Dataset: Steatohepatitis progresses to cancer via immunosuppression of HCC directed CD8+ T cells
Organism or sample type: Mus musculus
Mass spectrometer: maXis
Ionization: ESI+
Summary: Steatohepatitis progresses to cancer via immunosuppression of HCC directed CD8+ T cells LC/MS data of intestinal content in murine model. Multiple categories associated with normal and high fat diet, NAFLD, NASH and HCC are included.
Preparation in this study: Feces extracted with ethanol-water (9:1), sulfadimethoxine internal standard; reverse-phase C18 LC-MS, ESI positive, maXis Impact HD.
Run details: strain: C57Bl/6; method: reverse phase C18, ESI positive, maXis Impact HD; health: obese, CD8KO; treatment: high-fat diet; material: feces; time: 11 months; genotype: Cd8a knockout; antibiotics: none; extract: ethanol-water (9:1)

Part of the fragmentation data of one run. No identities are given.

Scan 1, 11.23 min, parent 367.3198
365.303 12
367.320 100

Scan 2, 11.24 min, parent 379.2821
85.033 3
141.068 3
337.304 5
377.178 3
377.269 67
379.283 100

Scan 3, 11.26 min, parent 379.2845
85.095 2
141.166 3
151.112 3
167.181 4
169.065 3
242.101 3
261.060 3
303.260 3
311.151 2
337.306 3
337.354 3
359.209 2
364.197 3
377.266 51
379.283 100

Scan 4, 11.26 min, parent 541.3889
95.085 2
133.104 2
138.068 3
163.074 3
175.113 3
258.173 2
262.156 8
285.219 2
288.171 2
300.294 2
302.220 3
318.227 2
520.401 2
521.416 3
525.384 2
527.411 2
539.373 13
541.385 100

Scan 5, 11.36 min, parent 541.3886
184.132 2
191.077 2
233.116 2
262.156 2
263.178 2
277.210 2
282.280 3
292.232 2
300.290 3
318.219 2
326.290 2
339.291 2
503.413 2
527.418 3
538.313 9
538.411 3
539.373 14
541.386 100

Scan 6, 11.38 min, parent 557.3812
167.109 2
219.102 4
234.907 2
267.209 2
289.179 2
307.191 2
308.186 2
378.351 2
529.554 2
539.382 2
541.461 3
554.373 3
554.422 2
554.884 4
555.359 6
555.402 5
555.437 4
557.381 100

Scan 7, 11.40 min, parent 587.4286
299.137 3
301.156 29
307.261 3
569.424 3
584.414 4
585.414 80
585.468 6
587.427 100

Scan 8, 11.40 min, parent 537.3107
121.101 2
149.099 3
165.093 2
189.120 2
207.115 2
223.176 3
224.180 3
282.278 2
340.301 3
359.288 2
474.888 3
501.393 5
517.390 2
519.406 3
520.385 3
534.383 5
535.404 14
537.311 100

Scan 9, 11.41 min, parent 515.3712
110.037 4
131.088 7
153.136 3
189.118 4
219.097 6
257.247 5
262.157 6
273.259 4
291.083 6
315.194 3
339.296 3
403.194 11
459.266 5
481.304 4
495.416 5
501.398 4
513.351 44
515.370 100

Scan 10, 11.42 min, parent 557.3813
101.063 2
147.119 2
167.069 2
185.127 1
219.102 4
251.094 2
277.926 2
289.183 2
307.187 2
335.222 2
389.343 2
405.264 2
541.386 2
554.364 2
554.405 2
554.881 2
555.367 2
557.385 100

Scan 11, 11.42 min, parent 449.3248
83.090 4
86.058 3
93.069 5
98.984 6
155.013 10
165.094 3
177.095 5
183.043 14
187.034 9
233.012 4
325.312 4
327.335 4
429.370 9
431.369 6
447.298 10
447.336 6
447.386 30
449.326 100

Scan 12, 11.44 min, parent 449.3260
83.087 4
95.124 2
107.083 2
145.088 3
155.011 3
165.092 5
165.175 2
169.085 2
181.091 2
183.044 3
224.188 2
387.335 2
403.054 2
429.378 6
447.293 6
447.346 4
447.389 14
449.326 100

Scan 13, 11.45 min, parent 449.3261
83.084 2
109.100 3
125.063 3
127.078 3
138.070 2
155.011 6
165.092 3
177.132 3
183.045 17
187.038 16
205.057 3
215.090 2
429.377 10
430.372 4
431.353 3
447.290 16
447.391 24
449.325 100

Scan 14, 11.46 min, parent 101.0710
92.946 7
101.071 100

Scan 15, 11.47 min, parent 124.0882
123.054 2
123.092 16
123.964 1
124.040 97
124.088 100

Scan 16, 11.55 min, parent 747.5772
184.076 100
337.256 20
339.292 53
340.294 23
355.260 9
429.302 14
447.311 10
573.480 9
605.539 9
693.544 34
694.541 17
711.562 31
712.557 21
744.526 16
744.588 13
745.536 15
745.596 9
747.570 21

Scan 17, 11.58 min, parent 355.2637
81.068 9
95.087 10
177.146 7
181.047 8
193.122 9
203.188 11
218.079 8
228.164 9
239.144 9
265.256 8
307.303 7
308.726 11
313.333 8
319.242 8
332.920 8
339.354 7
353.155 8
355.260 100

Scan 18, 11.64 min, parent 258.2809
121.101 7
146.120 7
189.129 5
194.984 6
216.122 5
230.217 7
247.891 4
258.283 100

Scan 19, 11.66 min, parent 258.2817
86.103 5
99.117 5
158.154 6
172.098 7
185.112 7
204.110 4
215.134 5
215.187 4
233.903 4
245.228 3
248.167 4
251.917 3
258.280 100

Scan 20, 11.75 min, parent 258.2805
85.101 7
132.057 6
185.138 6
212.095 8
217.134 7
256.266 6
258.281 100

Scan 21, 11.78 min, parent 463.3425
126.056 4
135.117 5
139.076 7
163.153 4
167.076 5
218.036 5
263.215 5
299.061 5
301.298 4
354.192 5
417.379 5
427.352 8
441.952 5
445.369 12
460.380 9
461.315 6
461.367 4
463.344 100

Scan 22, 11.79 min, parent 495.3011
86.096 6
105.073 5
111.043 5
121.098 8
130.074 6
151.114 5
157.089 5
194.086 6
233.198 5
307.233 5
311.272 5
385.324 5
433.384 8
447.352 7
451.352 5
475.452 5
493.378 6
495.302 100

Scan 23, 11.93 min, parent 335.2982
81.069 15
91.053 11
93.072 7
106.065 10
109.065 8
109.101 11
111.115 9
122.087 8
135.083 9
135.110 9
145.016 7
145.101 7
151.155 7
279.162 9
317.297 45
318.307 10
333.336 16
335.302 100

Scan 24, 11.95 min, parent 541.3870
145.857 3
173.132 3
191.106 10
205.077 4
209.121 2
219.098 8
262.148 3
274.197 2
277.231 2
290.185 11
292.197 3
301.234 2
503.401 3
521.438 2
538.498 3
539.368 7
539.450 2
541.385 100

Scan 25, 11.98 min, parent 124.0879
123.056 4
123.092 10
123.966 3
124.041 48
124.088 100

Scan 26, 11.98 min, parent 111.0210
88.003 20
89.000 28
90.996 20
97.009 57
98.006 38
100.014 51
106.015 100
107.009 25
111.024 23

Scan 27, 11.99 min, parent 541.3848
93.067 3
145.105 4
191.104 4
247.135 2
290.192 5
291.137 3
291.242 3
292.200 3
369.282 3
458.311 3
503.415 4
504.414 3
526.452 3
538.420 4
538.855 3
539.368 8
539.423 3
541.388 100

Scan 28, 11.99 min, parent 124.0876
123.056 2
123.093 10
123.961 3
124.041 51
124.088 100

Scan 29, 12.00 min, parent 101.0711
98.007 10
101.072 100

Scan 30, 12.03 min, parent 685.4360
98.106 2
108.085 6
121.104 3
137.133 3
175.138 6
184.076 50
185.076 3
204.160 5
233.167 2
280.244 2
347.248 3
405.326 3
552.327 2
665.464 5
682.466 3
683.396 4
683.492 12
685.435 100

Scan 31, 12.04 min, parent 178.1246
91.054 14
119.049 8
136.090 8
138.099 7
163.097 7
178.127 100

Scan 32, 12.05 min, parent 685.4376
87.043 6
132.101 3
157.126 2
161.097 4
166.128 3
184.075 28
215.156 3
233.172 3
249.151 3
259.155 2
305.252 3
361.753 3
599.440 3
682.466 3
682.504 4
682.553 5
683.489 13
685.440 100

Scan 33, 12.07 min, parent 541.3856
149.065 3
179.129 3
191.106 3
219.101 7
223.167 4
231.122 3
233.114 4
247.159 3
250.187 3
255.289 3
275.193 3
290.184 7
422.690 3
505.431 3
516.503 4
538.419 3
539.376 9
541.388 100

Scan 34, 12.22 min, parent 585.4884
95.086 10
123.118 7
131.092 6
133.104 7
193.120 5
269.252 5
279.230 6
305.244 8
307.264 6
335.300 5
395.333 6
566.398 6
567.475 13
572.522 5
582.425 5
583.440 10
583.482 7
585.487 100

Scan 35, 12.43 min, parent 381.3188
81.071 8
121.098 8
133.105 7
153.005 7
170.111 8
173.097 13
175.117 10
201.147 8
209.061 6
227.139 7
240.158 6
249.254 6
253.153 7
254.878 8
366.310 6
379.250 9
379.287 13
381.315 100

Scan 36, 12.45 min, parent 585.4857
95.085 19
121.102 12
145.105 9
149.096 15
167.107 8
175.148 15
217.144 8
219.213 13
277.218 11
306.249 11
405.370 9
419.389 11
567.494 12
569.487 15
582.472 9
583.423 11
583.485 15
585.485 100

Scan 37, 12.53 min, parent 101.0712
100.077 42
100.119 3
101.072 100

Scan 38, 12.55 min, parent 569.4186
123.044 2
177.090 4
191.106 2
193.082 2
219.107 2
233.117 4
233.190 1
262.160 2
289.181 2
290.185 2
495.334 1
531.450 2
549.433 2
549.563 1
552.495 2
566.482 1
567.404 3
569.418 100

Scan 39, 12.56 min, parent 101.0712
100.074 17
101.071 100
101.198 4

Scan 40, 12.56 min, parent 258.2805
85.103 6
143.058 4
176.083 8
185.170 7
243.111 5
251.918 6
258.283 100

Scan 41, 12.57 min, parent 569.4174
97.102 1
123.043 2
134.072 1
138.065 1
180.083 1
191.105 2
219.102 4
233.119 1
261.132 1
285.270 1
290.181 3
291.185 2
300.295 2
317.211 1
550.431 1
567.419 3
567.505 1
569.418 100

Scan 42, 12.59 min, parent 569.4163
138.066 2
157.088 1
159.117 2
175.112 2
197.149 1
263.206 1
290.180 4
291.186 2
293.217 2
302.219 3
430.917 1
442.515 1
520.339 1
566.427 1
566.467 2
567.407 2
567.517 2
569.420 100

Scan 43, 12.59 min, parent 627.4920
115.087 17
247.174 4
294.244 5
365.316 5
625.480 100
625.553 31
627.497 44

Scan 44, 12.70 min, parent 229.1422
120.964 7
149.069 6
152.976 7
163.982 6
186.987 7
211.126 14
229.144 100

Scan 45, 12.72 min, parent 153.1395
125.105 6
126.068 4
153.138 100

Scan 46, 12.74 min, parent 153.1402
110.074 3
153.139 100

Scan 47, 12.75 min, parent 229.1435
145.952 9
148.092 12
150.068 8
163.964 13
173.078 5
193.157 9
201.108 7
229.147 100

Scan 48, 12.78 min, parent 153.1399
111.072 9
136.066 7
137.109 9
153.142 100

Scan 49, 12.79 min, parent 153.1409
111.056 8
124.083 16
125.109 10
136.076 8
153.139 100

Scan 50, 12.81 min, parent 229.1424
116.955 6
120.973 8
121.100 10
160.968 6
163.966 18
170.064 9
172.084 4
184.903 9
188.119 9
190.098 19
204.986 7
211.132 9
213.115 8
229.141 100

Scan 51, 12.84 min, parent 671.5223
194.131 4
207.133 2
263.162 5
291.216 2
346.252 4
347.260 5
364.253 3
667.522 2
668.497 5
668.543 2
669.505 47
669.970 5
671.524 100

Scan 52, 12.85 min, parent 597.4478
104.105 5
142.942 3
153.107 4
157.090 3
164.154 3
191.107 4
219.136 3
290.186 7
318.215 4
467.385 3
513.305 5
581.782 3
594.356 3
594.500 4
595.374 4
595.437 12
595.497 6
597.447 100

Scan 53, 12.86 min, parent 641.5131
106.050 14
145.063 19
163.076 10
237.222 30
266.250 51
294.246 92
295.242 16
312.255 12
330.267 22
381.280 11
399.284 28
536.471 33
623.499 34
624.515 9
639.434 16
639.479 13
639.538 14
641.506 100

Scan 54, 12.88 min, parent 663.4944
124.125 2
145.101 2
161.132 2
421.267 5
422.291 3
523.470 25
524.481 7
525.489 3
576.455 6
577.463 2
594.509 2
630.542 3
659.534 2
660.441 3
660.574 6
661.491 5
661.557 5
663.492 100

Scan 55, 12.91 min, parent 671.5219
130.051 2
193.115 2
250.167 2
263.165 9
277.216 2
307.195 2
345.242 2
347.255 2
364.258 7
365.266 2
366.285 2
635.471 2
653.517 3
668.496 5
669.346 3
669.452 7
669.505 28
671.523 100

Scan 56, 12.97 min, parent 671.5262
123.121 2
207.139 2
219.261 1
233.153 1
235.169 2
263.162 1
275.179 1
307.179 2
347.258 6
598.401 2
615.527 1
634.317 2
668.491 5
668.576 2
669.409 3
669.510 24
669.934 2
671.524 100

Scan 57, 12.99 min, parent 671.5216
89.058 2
132.107 2
139.115 1
152.082 2
193.121 2
207.146 2
263.164 3
269.245 1
296.070 2
307.194 4
335.294 1
364.262 4
501.390 2
657.551 2
668.496 5
668.962 2
669.506 25
671.521 100

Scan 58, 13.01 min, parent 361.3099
143.971 6
185.009 6
303.838 6
321.241 5
329.228 7
342.141 11
359.122 4
361.307 100

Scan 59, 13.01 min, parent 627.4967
115.087 9
133.100 4
365.318 5
401.334 6
609.489 6
625.378 4
625.478 100
625.549 31
627.493 82

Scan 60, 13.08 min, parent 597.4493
98.105 5
155.145 5
166.088 5
171.119 5
181.085 5
191.108 8
213.008 5
289.187 6
346.263 7
435.319 6
514.459 5
515.453 5
559.510 8
594.456 6
594.500 7
594.870 5
595.482 11
597.450 100

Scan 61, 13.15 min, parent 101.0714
98.009 5
101.071 100

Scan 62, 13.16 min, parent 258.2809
217.116 8
218.138 7
251.918 12
255.321 9
258.282 100

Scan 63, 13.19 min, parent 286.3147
132.082 5
152.146 3
196.884 4
228.896 5
248.910 4
261.894 5
279.905 3
281.907 11
284.155 5
286.316 100

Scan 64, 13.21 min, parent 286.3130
133.108 13
218.918 6
228.100 13
286.312 100

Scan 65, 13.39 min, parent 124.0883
107.044 3
124.087 100

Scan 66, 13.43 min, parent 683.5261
119.083 3
278.263 4
307.262 3
317.244 2
346.257 3
347.265 3
383.306 3
403.373 3
443.410 4
546.510 3
599.542 3
647.473 3
665.540 3
669.998 3
680.496 10
681.500 19
681.543 7
683.521 100

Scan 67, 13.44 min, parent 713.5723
166.116 4
215.151 5
284.880 5
331.269 6
403.247 5
406.304 4
408.289 5
467.314 5
475.384 3
562.710 4
575.505 9
576.520 4
577.519 4
679.469 5
710.564 5
711.478 4
711.562 12
713.570 100

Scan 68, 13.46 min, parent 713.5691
99.083 4
157.123 4
184.076 3
237.243 3
245.181 4
298.887 3
305.873 3
322.225 4
330.258 3
331.263 4
406.309 4
467.829 3
575.510 7
576.502 4
613.521 3
710.538 9
711.565 10
713.571 100

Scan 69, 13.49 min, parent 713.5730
87.042 2
87.058 2
90.090 2
132.104 2
157.110 3
175.142 3
248.173 2
267.176 2
331.264 9
335.222 2
347.271 2
361.276 3
406.311 3
575.508 9
576.500 3
710.546 5
711.560 10
713.570 100

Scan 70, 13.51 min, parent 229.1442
95.085 11
141.163 11
142.994 12
145.952 11
148.094 9
172.089 5
185.887 11
186.973 15
189.102 10
197.091 10
218.253 9
229.141 100

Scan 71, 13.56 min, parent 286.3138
85.102 10
150.091 6
159.067 6
233.899 4
236.921 6
238.883 7
251.922 10
263.886 7
286.313 100

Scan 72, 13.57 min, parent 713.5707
101.095 3
117.093 5
126.026 3
164.116 2
247.828 2
281.116 2
306.208 2
306.276 3
313.280 2
321.207 2
331.264 3
332.270 3
505.331 3
575.504 14
576.512 4
710.563 7
711.559 11
713.571 100

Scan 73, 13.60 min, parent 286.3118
108.938 12
216.916 5
229.104 7
243.882 14
261.912 11
279.918 20
286.313 100

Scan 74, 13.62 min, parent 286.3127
85.102 8
117.056 7
118.070 13
175.006 8
196.103 5
212.951 5
237.896 6
244.111 7
245.885 8
251.911 5
261.896 5
263.893 6
265.889 5
281.900 5
286.316 100
